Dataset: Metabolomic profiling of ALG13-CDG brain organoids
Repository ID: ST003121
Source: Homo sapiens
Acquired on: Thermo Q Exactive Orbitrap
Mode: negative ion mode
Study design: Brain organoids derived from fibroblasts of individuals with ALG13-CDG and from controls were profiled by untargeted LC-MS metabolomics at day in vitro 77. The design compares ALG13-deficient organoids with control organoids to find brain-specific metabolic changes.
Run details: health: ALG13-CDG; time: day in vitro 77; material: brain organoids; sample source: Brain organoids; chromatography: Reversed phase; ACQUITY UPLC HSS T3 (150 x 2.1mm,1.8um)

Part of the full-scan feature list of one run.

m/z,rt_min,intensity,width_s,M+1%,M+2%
194.095,9.61,2.1e6,43,-,-
196.092,9.61,6.8e5,43,-,-
103.040,9.63,1.6e7,10,-,-
99.009,9.63,1.0e6,17,-,-
326.988,9.63,6.4e5,24,-,-
238.072,9.65,5.9e5,10,-,-
566.107,9.65,5.7e5,14,-,-
478.091,9.67,4.2e6,11,15,5
306.065,9.67,8.8e5,13,-,-
361.995,9.67,6.9e5,13,-,-
502.031,9.67,5.7e5,15,-,-
217.083,9.68,1.6e7,10,9,1
309.075,9.68,1.6e6,12,-,-
330.054,9.68,7.0e5,15,-,-
370.056,9.69,8.3e5,13,-,-
404.053,9.70,1.3e7,13,11,5
322.071,9.70,2.5e6,13,-,-
305.045,9.70,8.1e5,11,-,-
288.066,9.70,6.6e5,11,-,-
636.147,9.70,5.9e5,11,-,-
87.009,9.72,1.6e7,13,-,-
613.161,9.72,1.6e7,9,19,9
304.061,9.72,4.5e6,14,11,10
272.089,9.72,3.3e6,12,11,-
426.035,9.72,1.9e6,17,-,-
328.058,9.73,1.5e7,15,-,-
635.143,9.73,3.0e6,10,-,-
307.074,9.73,2.1e6,11,-,-
711.137,9.73,1.6e6,10,-,-
920.240,9.73,1.3e6,7,36,18
476.075,9.73,9.3e5,11,18,-
733.119,9.73,8.7e5,13,23,-
112.955,9.73,5.9e5,15,-,-
338.066,9.74,3.1e6,16,-,-
536.096,9.74,2.4e6,12,17,-
360.123,9.74,1.6e6,14,-,-
406.002,9.74,1.5e6,12,10,-
508.102,9.74,9.9e5,11,-,-
115.921,9.75,1.6e7,5,-,-
362.993,9.75,8.1e5,14,-,-
